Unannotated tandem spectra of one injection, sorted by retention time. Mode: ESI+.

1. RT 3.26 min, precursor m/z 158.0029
125.003|999
106.992|743
111.969|630
97.008|183
129.979|144
95.974|115
78.998|96
139.963|96
70.942|83
158.003|50

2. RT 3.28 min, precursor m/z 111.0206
88.005|999
97.010|190
79.000|105
79.018|33

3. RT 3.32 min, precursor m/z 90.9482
56.965|999
79.018|245
70.013|147
72.938|77
73.047|58

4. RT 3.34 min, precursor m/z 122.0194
122.020|999
79.019|101
104.009|84
97.008|58
60.987|34
88.024|32
61.073|25

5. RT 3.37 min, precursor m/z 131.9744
122.020|999
99.004|362
80.993|124
90.904|97
104.009|92
97.008|50
126.999|39
113.964|35

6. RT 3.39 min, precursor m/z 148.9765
84.960|999
121.029|677

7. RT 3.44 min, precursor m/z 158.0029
125.003|999
106.992|673
111.969|375
97.008|143
78.998|140
129.979|102
135.023|89
139.963|55
95.974|53
70.942|47

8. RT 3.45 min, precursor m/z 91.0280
56.966|999
79.019|236
70.013|93
72.938|81
73.047|64

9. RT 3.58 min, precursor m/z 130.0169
97.008|999
78.998|346
120.024|341
68.953|82
102.013|68
102.022|55
130.017|35
88.953|33
125.003|33

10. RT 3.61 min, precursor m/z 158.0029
125.003|999
106.992|730
111.969|498
97.008|179
78.998|139
129.979|132
95.974|89
70.942|68
139.963|60
88.953|39

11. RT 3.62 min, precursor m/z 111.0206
88.005|999
97.010|166
78.999|145
79.019|140
56.965|93
60.045|43
69.045|36

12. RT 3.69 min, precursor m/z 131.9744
122.020|999
99.004|402
104.009|142
80.993|96
90.904|77
97.008|49
126.999|33

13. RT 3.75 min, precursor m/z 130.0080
97.008|999
78.998|318
120.024|314
130.008|75
68.953|58
102.022|52
88.953|43
60.987|37
102.014|36
96.091|31

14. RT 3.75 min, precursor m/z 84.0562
84.056|999
56.050|85
72.028|62
61.965|43

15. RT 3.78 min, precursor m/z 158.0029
125.003|999
106.992|720
111.969|478
97.008|192
129.979|121
78.998|99
139.964|61
70.942|60
95.974|48
158.003|43

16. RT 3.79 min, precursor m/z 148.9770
84.960|999
121.029|801
54.918|257

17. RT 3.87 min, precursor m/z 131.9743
122.020|999
99.004|371
90.904|93
104.009|78
80.993|69
97.008|47
131.974|45

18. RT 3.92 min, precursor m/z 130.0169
97.008|999
78.998|400
120.024|313
102.013|92
68.953|72
60.987|39
130.017|39
88.953|35

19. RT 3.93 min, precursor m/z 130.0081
97.008|999
78.998|331
120.024|294
130.008|79
125.003|62
102.013|57
88.953|46
60.987|41
106.992|34

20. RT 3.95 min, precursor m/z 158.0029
125.003|999
106.992|717
111.969|380
97.008|189
129.979|108
78.998|102
95.974|64
158.003|48
139.963|47
70.943|43

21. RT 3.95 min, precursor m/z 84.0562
84.056|999
56.050|105
72.029|64
63.023|50
78.083|48
82.043|43
72.903|38

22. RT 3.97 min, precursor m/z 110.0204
87.005|999
77.999|780
105.004|199
100.025|132
68.983|72
82.014|56
68.058|37

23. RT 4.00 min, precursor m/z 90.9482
56.965|999
79.018|201
70.013|108
72.938|52
73.047|44

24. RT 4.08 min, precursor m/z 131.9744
122.020|999
99.004|434
90.904|128
104.009|106
80.993|74
86.097|56
97.008|44

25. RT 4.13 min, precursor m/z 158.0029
125.003|999
106.992|761
111.969|490
97.008|173
78.998|144
129.979|92
95.974|61
70.942|55
139.963|53
88.953|42

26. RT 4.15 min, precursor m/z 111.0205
88.005|999
97.010|155
79.000|129
79.018|66

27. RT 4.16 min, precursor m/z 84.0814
84.081|999
56.050|357
72.029|219
56.938|160
79.931|152

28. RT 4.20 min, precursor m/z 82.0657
71.030|999
53.003|603
62.025|388
82.066|128
53.998|81
67.990|63
80.035|53

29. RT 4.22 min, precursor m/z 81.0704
81.071|999
79.055|706
53.039|106
56.965|87
63.940|44

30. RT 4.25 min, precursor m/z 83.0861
55.055|999
83.086|114

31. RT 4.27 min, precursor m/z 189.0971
105.004|999
86.993|821
147.050|467
123.014|163
68.983|139
165.061|132
121.973|101
129.021|76
106.005|61
118.950|61

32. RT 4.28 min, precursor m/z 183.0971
113.964|999
99.004|560
141.959|387
97.969|241
159.969|206
131.975|147
72.938|110
80.993|62
56.943|46

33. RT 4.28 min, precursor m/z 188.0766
128.020|999
147.050|839
105.004|726
86.993|639
110.009|317
146.030|309
165.061|218
113.964|173
123.014|136
100.025|105

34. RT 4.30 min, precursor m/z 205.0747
84.960|999
118.943|271
136.953|200
163.028|118
102.971|98
90.948|80
74.953|70
187.082|66
145.035|44
145.018|31

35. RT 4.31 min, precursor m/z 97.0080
97.008|999
78.998|306
69.045|168
55.055|160
60.987|146

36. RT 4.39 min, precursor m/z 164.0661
122.020|999
84.960|147
119.975|124
118.968|66
104.009|66
146.030|50
116.952|48
85.963|46
117.960|41
121.966|30

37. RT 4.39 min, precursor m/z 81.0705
81.071|999
79.055|617
53.039|113
65.039|22

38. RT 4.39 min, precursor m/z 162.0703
84.960|999
120.024|194
117.980|153
125.987|91
102.971|89
143.997|86
116.972|84
97.008|74
114.957|68
78.998|33

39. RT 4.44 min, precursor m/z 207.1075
147.050|999
105.004|685
86.993|557
165.061|227
129.040|91
68.983|79
123.014|67
84.960|57
118.943|52
165.034|35

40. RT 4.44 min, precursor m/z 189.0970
105.004|999
86.993|659
147.050|480
123.014|161
165.061|126
68.983|120
121.973|68
129.020|46
148.052|41
87.994|41

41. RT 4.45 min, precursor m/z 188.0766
128.019|999
147.050|740
105.004|703
86.993|539
146.030|338
110.009|233
165.061|194
68.983|122
113.964|103
100.025|90

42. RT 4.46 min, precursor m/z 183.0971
113.964|999
99.004|716
141.959|382
159.969|229
97.969|207
131.974|160
72.938|110
80.993|70
56.943|39
90.948|33

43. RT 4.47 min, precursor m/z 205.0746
84.960|999
118.943|234
136.953|205
163.028|126
102.971|88
90.948|71
187.082|66
74.954|51
145.035|49
145.017|45

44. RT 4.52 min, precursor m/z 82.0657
53.003|999
53.998|236
67.990|168
82.066|167
80.058|96
78.009|51

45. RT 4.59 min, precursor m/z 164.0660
122.020|999
84.960|138
119.976|108
118.968|80
104.009|76
116.952|60
146.030|45
85.964|40
117.960|38

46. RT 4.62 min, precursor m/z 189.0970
105.004|999
86.993|643
147.050|470
123.014|143
165.061|122
121.973|88
68.983|81
147.032|61
129.020|41
148.051|39

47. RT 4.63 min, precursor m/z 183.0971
113.964|999
99.004|663
141.959|359
159.969|261
131.974|222
97.969|177
72.938|116
80.993|49
56.943|42
90.948|34

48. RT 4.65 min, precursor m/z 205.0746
84.960|999
118.943|284
136.953|234
163.028|131
102.971|108
187.082|98
74.953|69
90.948|66
145.035|38
145.017|34

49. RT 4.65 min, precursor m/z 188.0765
128.020|999
147.050|777
105.004|727
86.993|674
146.030|342
110.009|246
165.061|231
113.964|157
68.983|134
123.014|111

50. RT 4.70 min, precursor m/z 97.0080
97.008|999
78.997|330
69.045|213
60.987|118
55.935|61

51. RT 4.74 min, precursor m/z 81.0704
81.070|999
79.055|651
53.039|130
65.039|23

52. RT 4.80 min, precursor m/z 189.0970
105.004|999
86.993|679
147.050|540
123.014|183
165.061|135
121.973|113
68.983|106
148.051|75
106.004|58
118.949|58

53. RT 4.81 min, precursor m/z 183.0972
113.964|999
99.004|534
141.959|379
159.969|247
131.974|215
97.969|190
72.938|97
80.993|48
90.948|38
56.943|38

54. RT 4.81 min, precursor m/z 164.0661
122.020|999
119.976|123
84.960|116
118.968|66
104.009|60
146.030|58
116.952|53
85.964|36
134.963|34

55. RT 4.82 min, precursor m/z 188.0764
128.020|999
147.050|980
105.004|713
86.993|675
146.030|371
110.009|258
165.061|250
113.964|187
100.025|122
68.983|122

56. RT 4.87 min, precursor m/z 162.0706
84.960|999
120.024|172
117.980|160
102.971|119
116.972|101
143.997|100
125.986|94
114.957|70
97.008|63
144.138|49

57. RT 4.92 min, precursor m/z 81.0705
81.071|999
79.055|615
53.039|114

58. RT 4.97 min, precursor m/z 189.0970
105.004|999
86.993|673
147.050|468
68.983|168
123.014|151
121.973|135
165.061|133
148.052|64
129.020|62
165.963|61

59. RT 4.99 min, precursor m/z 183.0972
113.964|999
99.004|419
141.959|348
159.969|256
131.975|220
97.969|143
72.938|120
56.943|41
80.993|37
90.948|36

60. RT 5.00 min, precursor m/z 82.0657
53.003|999
53.998|231
82.066|166
67.990|121
71.030|68
78.009|54

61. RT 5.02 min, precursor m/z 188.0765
128.019|999
147.050|857
105.004|697
86.993|556
113.964|285
146.030|255
110.009|247
165.061|133
123.014|118
68.983|107

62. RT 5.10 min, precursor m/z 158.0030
111.969|999
125.003|650
106.992|481
129.979|272
70.942|141
95.974|126
97.008|121
139.963|104
113.964|99
56.966|85

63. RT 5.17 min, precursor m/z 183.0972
113.964|999
141.959|354
99.004|289
159.969|235
97.969|200
131.974|161
72.938|104
56.943|38

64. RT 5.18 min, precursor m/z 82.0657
53.003|999
53.998|193
71.030|154
82.066|153
67.990|112
78.009|72
66.088|54

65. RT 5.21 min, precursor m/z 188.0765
147.050|999
128.020|970
105.004|722
86.993|579
113.964|301
110.009|262
165.061|239
146.030|211
123.015|119
129.040|114

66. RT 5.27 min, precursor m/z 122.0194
122.020|999
79.018|122
70.013|84
104.009|59

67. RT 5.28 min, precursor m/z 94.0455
71.030|999
62.025|432
82.014|32
80.035|30

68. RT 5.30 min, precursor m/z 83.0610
55.055|999
83.061|189
71.030|52

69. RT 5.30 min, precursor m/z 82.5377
55.055|999
71.030|627
53.003|408
62.024|186
53.998|69
67.990|69
53.039|31

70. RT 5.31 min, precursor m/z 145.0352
122.020|999
84.960|563
121.966|362
75.027|115
93.037|82
102.970|71
130.078|65
127.123|65
104.009|60
65.883|52

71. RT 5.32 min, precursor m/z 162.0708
84.960|999
120.024|177
117.980|170
144.138|129
143.997|118
102.971|108
116.972|106
125.987|90
114.957|80
97.008|72

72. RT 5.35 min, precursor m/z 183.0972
113.964|999
141.959|401
97.969|246
159.969|224
131.974|143
99.004|131
72.938|109
56.943|43

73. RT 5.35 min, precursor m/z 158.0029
125.003|999
106.992|747
111.969|663
97.008|191
129.979|169
139.963|138
56.966|119
78.998|111
95.974|110
70.942|91

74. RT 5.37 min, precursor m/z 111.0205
88.005|999
97.010|181
56.966|144
79.018|133
79.000|121
70.013|46
76.018|40
69.045|36

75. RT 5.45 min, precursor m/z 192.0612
150.014|999
99.004|997
128.020|891
126.999|454
132.004|243
123.965|181
110.009|181
169.035|123
146.030|102
122.019|95

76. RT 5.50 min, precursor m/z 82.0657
71.030|999
53.003|451
62.025|309
82.066|66
53.998|62
67.990|58

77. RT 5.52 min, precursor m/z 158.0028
125.003|999
106.992|748
111.969|409
97.008|220
78.998|99
129.979|86
139.964|52
70.942|44
56.966|38
88.953|36

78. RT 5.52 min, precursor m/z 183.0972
113.964|999
141.959|381
97.969|239
159.969|217
131.974|137
72.938|103
99.004|60
56.943|39

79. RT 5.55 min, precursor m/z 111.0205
88.005|999
97.010|170
79.000|104
79.018|62
56.966|52

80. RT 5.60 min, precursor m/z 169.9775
105.004|999
128.020|697
86.993|586
129.020|404
147.050|252
110.009|209
128.951|199
147.031|195
68.983|158
123.014|138

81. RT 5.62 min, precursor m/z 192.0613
128.020|999
99.004|801
150.014|728
126.998|366
110.009|334
132.004|262
123.965|138
146.030|131
169.035|109
108.988|82

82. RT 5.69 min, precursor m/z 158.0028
125.003|999
106.992|721
111.969|220
97.008|178
78.998|100
56.965|48
129.979|43
116.967|31

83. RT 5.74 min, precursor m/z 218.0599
176.972|999
160.076|505
125.003|435
106.992|386
152.998|367
194.973|320
134.987|289
194.941|272
128.951|268
194.982|250

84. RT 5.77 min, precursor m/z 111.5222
88.005|999
89.003|703
97.010|131
79.000|107
98.008|93
79.997|84
56.966|51
79.018|41

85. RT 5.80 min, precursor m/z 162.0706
84.960|999
120.024|579
144.139|193
139.035|171
97.008|148
102.971|121
116.972|99
125.987|97
78.998|95
117.980|81

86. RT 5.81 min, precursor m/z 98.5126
87.005|999
77.999|476
72.045|52
56.966|46
81.071|41
72.938|38
77.913|31

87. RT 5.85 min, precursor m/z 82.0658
71.030|999
62.025|313
53.003|175
53.998|50
82.066|46

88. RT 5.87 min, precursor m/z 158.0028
125.003|999
106.992|756
97.008|188
78.998|137
111.969|81
158.003|56

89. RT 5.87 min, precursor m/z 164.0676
122.020|999
100.025|632
82.014|273
118.035|179
104.009|68
123.041|40
141.051|39

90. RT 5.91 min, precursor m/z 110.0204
87.005|999
77.999|788

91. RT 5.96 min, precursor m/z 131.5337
122.020|999
88.005|949
99.004|393
79.000|122
97.010|92
115.964|77
104.009|75
91.058|68
93.037|68
75.027|58

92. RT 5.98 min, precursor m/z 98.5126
87.005|999
77.999|731
72.938|98
56.965|86
72.045|72
90.948|56
71.050|46
53.039|34
54.958|31

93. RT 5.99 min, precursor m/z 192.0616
128.020|999
110.009|239
99.004|115
146.030|94
169.035|78
82.014|78
123.964|63
100.025|58
150.014|52
168.940|44

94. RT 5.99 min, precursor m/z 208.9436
192.069|999
84.960|473
203.938|419
208.944|376
72.045|359
173.074|342
185.928|276
120.048|223
185.969|198
191.085|173

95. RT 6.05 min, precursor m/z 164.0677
100.025|999
82.014|385
118.035|279
122.020|252
123.041|95
141.051|58

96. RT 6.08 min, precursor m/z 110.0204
87.005|999
77.999|997
72.938|37

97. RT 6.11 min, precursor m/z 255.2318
213.923|999
231.934|241
183.912|183
236.939|140
55.935|102
169.933|90
255.232|86
95.086|54
226.954|43
185.928|42

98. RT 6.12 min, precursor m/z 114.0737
91.058|999
73.047|602
72.938|386
90.948|157
91.001|125
71.030|102
62.025|57
69.071|44
96.081|41

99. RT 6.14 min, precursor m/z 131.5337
88.005|999
122.020|884
99.004|361
97.010|171
78.999|140
104.009|108
115.964|104
80.993|70
79.018|68
93.037|52

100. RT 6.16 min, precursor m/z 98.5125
87.005|999
77.999|672
56.966|78
70.066|71
86.893|58
94.999|51
57.993|45

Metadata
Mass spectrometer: Q Exactive
Method: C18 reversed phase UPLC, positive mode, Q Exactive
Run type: blank
Data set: Massive Cotton pos gutcontent faeces
Accession: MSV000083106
